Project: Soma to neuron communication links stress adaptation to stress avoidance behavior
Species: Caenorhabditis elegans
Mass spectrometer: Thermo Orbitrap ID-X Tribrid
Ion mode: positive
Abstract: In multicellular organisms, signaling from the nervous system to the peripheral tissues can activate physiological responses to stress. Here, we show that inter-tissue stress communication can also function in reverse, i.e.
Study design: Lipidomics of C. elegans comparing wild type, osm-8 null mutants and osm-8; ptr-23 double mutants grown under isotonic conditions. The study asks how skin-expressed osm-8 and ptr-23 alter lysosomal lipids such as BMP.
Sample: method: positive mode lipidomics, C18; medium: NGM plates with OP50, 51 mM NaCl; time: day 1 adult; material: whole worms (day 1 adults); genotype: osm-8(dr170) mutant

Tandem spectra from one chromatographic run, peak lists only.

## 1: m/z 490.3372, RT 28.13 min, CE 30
[
1. 88.112;999
2. 59.060;791
3. 140.172;355
4. 147.866;339
5. 82.111;321
6. 97.065;317
7. 91.863;307
]

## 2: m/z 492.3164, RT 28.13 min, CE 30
[
1. 97.065;999
2. 59.060;951
3. 88.112;869
4. 68.083;681
5. 74.097;681
6. 99.043;648
]

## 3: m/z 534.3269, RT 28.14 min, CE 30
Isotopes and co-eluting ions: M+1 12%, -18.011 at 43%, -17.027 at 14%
[
1. 59.060;999
2. 88.112;939
3. 338.259;621
4. 92.864;601
5. 223.118;592
]

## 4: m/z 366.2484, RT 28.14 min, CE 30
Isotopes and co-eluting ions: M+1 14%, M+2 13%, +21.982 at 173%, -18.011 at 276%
[
1. 265.889;999
2. 73.597;981
3. 123.807;919
4. 57.776;906
5. 73.359;903
6. 68.328;879
7. 111.225;838
]

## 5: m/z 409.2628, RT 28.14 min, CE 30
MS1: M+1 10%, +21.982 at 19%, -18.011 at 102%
[
1. 99.044;999
2. 242.863;840
3. 146.928;792
4. 146.874;782
]

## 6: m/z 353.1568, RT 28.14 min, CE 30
[
1. 123.079;999
2. 51.124;793
3. 77.581;763
4. 148.115;749
5. 170.278;698
6. 51.005;681
]

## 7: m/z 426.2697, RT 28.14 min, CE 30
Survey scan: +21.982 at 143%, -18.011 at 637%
[
1. 88.112;999
2. 237.070;719
3. 86.872;713
]

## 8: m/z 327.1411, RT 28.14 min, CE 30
[
1. 287.199;999
2. 114.149;962
3. 233.263;946
4. 60.811;919
]

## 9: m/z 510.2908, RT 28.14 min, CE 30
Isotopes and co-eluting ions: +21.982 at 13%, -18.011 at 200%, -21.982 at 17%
[
1. 373.360;999
2. 137.066;742
3. 342.494;669
4. 75.396;642
]

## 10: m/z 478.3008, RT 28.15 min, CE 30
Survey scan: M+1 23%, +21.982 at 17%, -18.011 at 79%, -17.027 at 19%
[
1. 74.096;999
2. 99.044;776
3. 115.076;743
4. 113.060;608
5. 97.065;572
]

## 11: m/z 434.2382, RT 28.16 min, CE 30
[
1. 74.096;999
2. 88.112;944
3. 99.044;643
4. 97.064;571
5. 113.060;513
6. 59.060;473
7. 101.061;434
8. 391.780;378
]

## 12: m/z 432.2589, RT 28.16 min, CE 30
[
1. 88.112;999
2. 113.060;260
3. 308.842;248
4. 99.044;234
]

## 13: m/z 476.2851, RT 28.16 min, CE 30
[
1. 59.060;999
2. 310.314;523
3. 88.112;481
4. 328.255;433
5. 195.801;416
]

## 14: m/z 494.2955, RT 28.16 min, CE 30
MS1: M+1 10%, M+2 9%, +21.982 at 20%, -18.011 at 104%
[
1. 74.096;999
2. 69.340;997
3. 117.195;965
4. 134.273;866
5. 94.269;824
6. 79.640;812
]

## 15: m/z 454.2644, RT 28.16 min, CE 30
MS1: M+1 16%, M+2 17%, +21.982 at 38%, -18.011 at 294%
[
1. 112.650;999
2. 165.354;986
3. 81.780;894
4. 162.425;842
5. 174.326;833
6. 97.063;819
]

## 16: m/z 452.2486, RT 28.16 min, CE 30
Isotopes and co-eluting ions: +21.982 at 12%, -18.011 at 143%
[
1. 62.460;999
2. 443.365;919
3. 53.282;901
4. 147.496;887
5. 339.830;869
6. 319.576;867
7. 58.906;798
]

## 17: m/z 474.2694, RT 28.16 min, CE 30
[
1. 88.112;999
2. 52.747;508
3. 104.109;476
4. 69.758;460
]

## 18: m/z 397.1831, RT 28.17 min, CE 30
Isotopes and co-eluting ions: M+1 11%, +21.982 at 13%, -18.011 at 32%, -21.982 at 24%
[
1. 249.029;999
2. 60.131;968
3. 103.509;950
4. 144.333;944
5. 59.060;941
6. 88.595;921
7. 93.172;875
]

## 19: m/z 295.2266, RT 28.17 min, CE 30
[
1. 181.083;999
2. 257.899;881
]

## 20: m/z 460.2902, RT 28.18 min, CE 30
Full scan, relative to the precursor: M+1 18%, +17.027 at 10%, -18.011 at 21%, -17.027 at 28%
[
1. 88.112;999
2. 59.060;495
3. 73.861;453
4. 223.407;439
5. 74.097;438
]

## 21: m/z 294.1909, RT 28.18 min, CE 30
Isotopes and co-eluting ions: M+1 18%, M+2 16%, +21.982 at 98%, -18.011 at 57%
[
1. 111.912;999
2. 112.362;959
3. 67.514;924
4. 176.231;869
5. 95.476;844
]

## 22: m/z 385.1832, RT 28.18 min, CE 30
[
1. 123.042;999
2. 196.137;653
3. 137.991;636
4. 58.037;620
5. 139.876;573
6. 314.055;570
]

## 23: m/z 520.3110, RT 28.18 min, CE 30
[
1. 363.206;999
2. 266.955;910
3. 123.081;883
4. 278.723;842
]

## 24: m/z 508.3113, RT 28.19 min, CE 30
[
1. 88.112;999
2. 59.060;529
3. 236.826;453
4. 71.022;430
]

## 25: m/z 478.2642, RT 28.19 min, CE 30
[
1. 97.065;999
2. 59.060;810
3. 99.044;740
4. 88.112;716
]

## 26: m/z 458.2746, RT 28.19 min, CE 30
[
1. 88.112;999
2. 59.061;712
3. 311.067;665
4. 102.128;639
5. 353.090;583
6. 212.959;519
7. 165.072;510
]

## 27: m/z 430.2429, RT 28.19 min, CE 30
[
1. 88.112;999
2. 113.060;461
3. 74.096;445
4. 262.144;427
5. 102.899;412
6. 263.954;332
]

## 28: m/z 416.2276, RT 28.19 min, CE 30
[
1. 88.112;999
2. 59.060;316
3. 355.232;290
4. 149.134;284
]

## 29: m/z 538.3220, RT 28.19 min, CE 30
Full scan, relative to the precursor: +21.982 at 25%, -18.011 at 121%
[
1. 97.065;999
2. 426.401;938
3. 186.063;791
4. 194.857;729
]

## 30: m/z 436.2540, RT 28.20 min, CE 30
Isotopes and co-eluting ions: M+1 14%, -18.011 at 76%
[
1. 99.044;999
2. 74.096;976
3. 97.064;726
4. 59.060;664
]

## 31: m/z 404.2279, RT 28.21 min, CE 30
[
1. 88.112;999
2. 97.065;515
3. 74.096;484
4. 163.881;269
]

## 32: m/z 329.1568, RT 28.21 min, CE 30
[
1. 56.978;999
2. 329.155;801
3. 145.920;784
4. 82.108;781
5. 90.859;775
6. 115.883;774
7. 80.990;750
]

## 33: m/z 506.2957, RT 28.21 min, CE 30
[
1. 88.112;999
2. 97.065;528
3. 123.080;366
4. 179.804;284
5. 113.059;272
6. 121.053;267
]

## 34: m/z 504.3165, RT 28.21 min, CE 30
[
1. 88.112;999
2. 97.065;796
3. 240.088;681
4. 359.902;665
5. 188.873;619
6. 59.060;592
7. 73.097;537
8. 61.946;536
9. 68.004;514
]

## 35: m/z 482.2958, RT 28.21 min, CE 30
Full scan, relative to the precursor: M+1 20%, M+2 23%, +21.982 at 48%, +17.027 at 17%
[
1. 334.086;999
2. 312.126;955
3. 173.363;941
4. 89.221;932
]

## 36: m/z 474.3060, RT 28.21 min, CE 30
[
1. 88.112;999
2. 59.060;603
3. 204.162;514
4. 341.736;456
5. 450.176;394
]

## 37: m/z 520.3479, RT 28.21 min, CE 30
[
1. 123.081;999
2. 59.061;853
3. 64.552;669
4. 62.921;624
5. 68.270;589
]

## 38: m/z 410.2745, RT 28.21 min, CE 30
[
1. 99.044;999
2. 97.065;827
3. 204.087;758
4. 102.109;707
]

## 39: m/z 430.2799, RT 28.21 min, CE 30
[
1. 88.112;999
2. 74.097;572
3. 50.945;431
4. 53.019;418
5. 59.060;409
]

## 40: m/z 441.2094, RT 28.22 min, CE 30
[
1. 189.304;999
2. 140.484;851
3. 140.388;829
4. 55.664;777
5. 114.049;770
6. 58.619;764
]
